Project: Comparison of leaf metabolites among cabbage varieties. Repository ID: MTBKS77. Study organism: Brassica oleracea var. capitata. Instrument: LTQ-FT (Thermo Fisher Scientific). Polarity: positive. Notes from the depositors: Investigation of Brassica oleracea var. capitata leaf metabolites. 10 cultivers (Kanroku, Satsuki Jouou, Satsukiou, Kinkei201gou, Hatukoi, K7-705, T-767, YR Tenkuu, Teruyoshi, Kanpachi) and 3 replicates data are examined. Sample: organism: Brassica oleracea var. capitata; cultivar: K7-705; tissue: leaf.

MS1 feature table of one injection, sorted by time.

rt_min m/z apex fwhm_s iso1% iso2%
19.95 1495.680 1.1e4 8 - -
19.95 469.339 7.9e3 65 - -
19.99 876.259 3.1e4 8 - -
19.99 249.206 2.1e4 51 - -
20.02 610.274 1.8e4 15 - -
20.02 353.143 1.5e4 9 - -
20.02 539.630 1.1e4 19 - -
20.02 540.938 7.8e3 19 - -
20.10 359.742 8.0e3 19 - -
20.14 381.035 2.9e4 10 - -
20.14 834.407 1.4e4 22 - -
20.20 380.037 1.2e4 15 - -
20.23 359.751 1.1e4 23 - -
20.23 818.897 7.3e3 34 - -
20.27 540.946 4.1e4 122 - -
20.27 520.332 3.3e4 9 - -
20.27 539.618 1.1e4 34 - -
20.35 818.366 7.3e3 36 70 -
20.35 1123.597 6.8e3 28 - -
20.38 382.029 1.9e4 19 - -
20.38 199.029 1.4e4 55 - -
20.41 811.903 1.3e4 16 - -
20.41 531.170 9.7e3 9 - -
20.45 772.266 4.7e4 9 32 -
20.45 324.207 1.2e4 60 - -
20.45 223.622 8.5e3 31 - -
20.48 381.035 2.7e4 24 - -
20.48 657.265 9.0e3 13 - -
20.53 493.117 7.3e3 17 - -
20.56 354.117 1.5e4 10 - -
20.56 540.593 7.2e3 36 - -
20.59 378.039 4.2e4 65 - -
20.59 551.351 2.7e4 101 - -
20.59 539.620 1.3e4 16 - -
20.59 142.097 1.1e4 38 - -
20.59 819.414 1.1e4 87 - -
20.59 223.622 1.0e4 44 - -
20.63 438.136 4.8e4 18 - -
20.63 654.260 2.9e4 6 - -
20.63 382.029 1.9e4 20 - -
